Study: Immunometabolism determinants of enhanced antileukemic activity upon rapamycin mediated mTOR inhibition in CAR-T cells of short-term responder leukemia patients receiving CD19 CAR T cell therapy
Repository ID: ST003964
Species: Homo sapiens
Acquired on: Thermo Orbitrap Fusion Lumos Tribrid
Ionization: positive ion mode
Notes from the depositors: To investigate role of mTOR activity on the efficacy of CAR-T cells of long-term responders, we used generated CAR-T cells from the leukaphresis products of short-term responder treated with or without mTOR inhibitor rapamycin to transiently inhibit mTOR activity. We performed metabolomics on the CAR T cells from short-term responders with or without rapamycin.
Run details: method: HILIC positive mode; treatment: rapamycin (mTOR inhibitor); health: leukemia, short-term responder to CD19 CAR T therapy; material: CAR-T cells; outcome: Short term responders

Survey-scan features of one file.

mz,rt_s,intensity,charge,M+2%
473.2644,483,1.9e5,-,-
94.1356,484,1.2e6,1,-
78.1747,484,1.1e6,-,-
761.6275,484,1.0e6,1,13
78.1762,484,5.3e5,-,-
78.2862,484,4.3e5,-,-
98.9841,484,2.7e5,-,-
124.9998,484,2.1e5,-,-
78.2877,484,1.9e5,-,-
436.3550,484,1.7e5,-,-
508.3760,484,2.8e5,-,-
689.5591,485,9.2e5,1,10
434.3395,485,1.8e5,-,-
123.0803,485,1.5e5,-,-
675.5432,486,1.4e6,1,10
130.1590,487,8.5e5,-,-
119.1260,487,5.5e5,-,-
480.3446,488,1.5e5,-,-
124.0869,488,5.0e5,-,-
101.1073,489,3.5e5,-,-
92.0369,490,2.9e5,-,-
86.0964,491,1.4e6,-,-
494.3603,491,1.9e5,1,-
115.1230,491,3.4e5,-,-
74.0977,492,1.4e5,-,-
120.9818,492,1.2e5,-,-
146.9804,493,1.4e6,-,-
124.0869,493,4.8e5,-,-
117.1135,493,2.6e5,-,-
235.2382,493,2.0e5,-,-
238.0977,493,1.4e5,-,-
86.0964,494,1.4e6,-,-
125.1073,494,6.7e5,-,-
122.0964,494,3.8e5,-,-
243.1123,494,1.7e5,-,-
570.3547,495,1.4e5,-,-
568.3392,495,1.2e5,-,-
544.3391,496,2.0e5,1,-
546.3532,497,3.7e5,1,-
582.4239,497,1.6e5,1,-
522.3552,497,1.1e6,1,-
510.3552,498,2.9e5,1,-
261.0779,498,1.4e5,-,-
81.0447,499,7.2e5,-,-
101.1073,499,3.9e5,-,-
182.1652,499,3.3e5,-,-
92.0369,499,3.1e5,-,-
466.3290,499,1.2e5,1,-
518.3214,500,2.0e5,1,-
130.1590,500,5.1e5,-,-
170.1288,500,3.9e5,-,-
554.3926,500,1.3e5,-,-
526.2923,500,1.3e5,1,-
482.4039,501,1.8e5,-,-
494.3238,501,1.3e5,1,-
241.2038,501,5.5e5,2,-
502.2927,501,4.7e5,1,-
300.2781,501,1.8e5,2,-
528.3080,501,1.2e5,1,-
152.0473,502,1.8e5,-,-
361.2735,502,1.1e5,-,-
86.0964,503,7.4e5,-,-
81.0447,503,6.9e5,-,-
299.0103,503,3.9e5,-,-
301.0085,503,3.7e5,-,-
267.9680,503,3.3e5,-,-
269.9662,503,3.0e5,-,-
482.3603,503,1.8e5,1,-
178.1228,504,1.4e5,-,-
236.1759,504,1.3e5,-,-
146.9804,505,1.3e6,-,-
81.0447,505,6.7e5,-,-
117.1135,505,2.5e5,-,-
234.1966,506,1.7e5,-,-
130.1590,508,4.8e5,-,-
124.0869,508,4.5e5,-,-
836.5422,508,1.8e5,1,-
481.3998,508,3.6e5,-,-
653.5499,508,3.3e5,1,-
95.0603,508,3.2e5,-,-
655.5655,508,2.4e5,1,-
838.5572,508,1.7e5,1,-
651.5345,508,1.3e5,1,-
887.5631,509,5.3e5,1,27
625.5190,509,3.4e5,1,-
482.3241,509,2.4e5,1,-
197.1285,509,1.7e5,-,-
81.0447,510,6.5e5,-,-
73.0760,510,2.5e5,-,-
341.3050,510,2.1e5,-,-
75.0997,510,3.5e5,-,-
73.0760,511,4.2e5,-,-
138.0427,511,3.9e5,-,-
814.5580,511,2.1e5,1,-
812.5415,511,1.3e5,-,-
123.0803,511,1.3e5,-,-
130.1590,511,5.2e5,-,-
778.5584,511,4.3e5,1,16
106.0862,511,3.0e5,-,-
87.0917,511,1.5e5,-,-
599.5037,511,1.4e5,1,-
605.5506,512,9.7e5,1,12
124.0869,512,6.2e5,-,-
134.1175,512,3.9e5,-,-
265.1773,512,3.4e5,-,-
603.5348,512,3.0e5,1,-
267.2068,512,2.5e5,1,-
438.0474,512,2.3e5,-,-
392.2464,512,1.6e5,-,-
110.0348,512,1.4e5,-,-
788.5426,512,1.2e5,-,-
537.1689,513,1.2e6,1,6
790.5588,513,1.1e6,1,16
125.1073,513,7.7e5,-,-
307.0442,513,6.9e5,1,-
129.1021,513,4.6e5,1,-
559.1506,513,4.1e5,1,-
367.0561,513,2.6e5,-,-
81.0447,513,6.4e5,1,-
247.1667,513,3.8e5,-,-
97.0760,513,2.8e5,-,-
101.0709,513,2.2e5,-,-
118.0863,513,1.9e5,-,-
225.1599,513,1.4e5,-,-
377.1455,513,1.1e5,-,-
124.0869,514,8.8e5,1,-
156.9840,514,3.3e5,-,-
337.1431,514,2.0e5,-,-
577.5192,514,1.6e5,1,-
251.0697,514,1.3e5,-,-
158.9810,514,1.2e5,-,-
230.1400,514,1.1e5,-,-
92.0368,515,2.4e5,-,-
85.0760,515,3.1e5,-,-
122.0964,516,2.6e5,-,-
115.0866,517,1.3e5,-,-
95.0603,518,3.0e5,1,-
86.0964,518,2.8e5,-,-
103.1311,520,1.6e5,-,-
336.0533,520,2.0e5,-,-
499.0570,520,1.3e5,-,-
709.0727,521,8.1e5,1,-
179.0406,521,7.2e5,-,-
338.0504,521,5.4e5,-,-
285.0472,521,4.6e5,-,-
86.0964,521,4.2e5,-,-
554.0570,521,2.3e5,1,36
446.0538,521,2.1e5,1,50
707.0758,521,1.8e5,-,-
550.0632,521,1.3e5,-,-
717.0608,521,8.0e5,1,41
177.0436,521,7.8e5,-,-
340.0473,521,4.4e5,-,-
121.9661,521,3.3e5,-,-
287.0443,521,3.3e5,-,-
283.0501,521,3.0e5,-,-
181.0376,521,2.7e5,-,-
552.0603,521,2.6e5,-,-
553.0588,521,2.5e5,-,-
92.0369,521,2.3e5,-,-
551.0618,521,2.2e5,-,-
444.0567,521,1.5e5,-,-
391.0536,521,1.2e5,-,-
365.5504,521,1.1e5,-,-
339.0487,522,1.7e5,-,-
104.1024,522,1.5e5,-,-
342.0443,522,1.5e5,-,-
721.0547,522,1.3e5,-,-
393.0507,522,1.3e5,-,-
121.9662,524,4.4e5,-,-
105.9535,524,1.8e5,-,-
124.0869,525,6.6e5,-,-
120.9821,525,2.3e5,-,-
86.0964,526,4.7e5,1,-
119.1259,526,2.1e5,-,-
123.9644,526,1.7e5,-,-
122.9803,526,1.2e5,-,-
103.9554,527,3.2e5,-,-
168.9607,527,1.2e5,-,-
95.0604,528,3.1e5,-,-
122.0964,528,2.5e5,1,-
137.0458,529,3.4e5,-,-
118.0862,529,3.1e5,-,-
75.0998,529,2.8e5,-,-
337.1427,529,2.6e5,1,-
117.1135,529,2.6e5,-,-
251.0697,529,2.1e5,-,-
149.1074,529,1.9e5,-,-
158.9810,529,1.9e5,-,-
247.1667,529,3.2e5,1,-
262.0857,529,1.7e5,-,-
154.0863,529,1.6e5,-,-
196.1445,529,1.4e5,-,-
106.0862,530,7.4e5,1,-
125.1073,530,7.0e5,-,-
156.9840,530,5.7e5,-,-
152.0706,530,3.2e5,-,-
97.0760,530,2.7e5,-,-
392.2463,530,1.4e5,-,-
252.0197,530,6.2e5,1,-
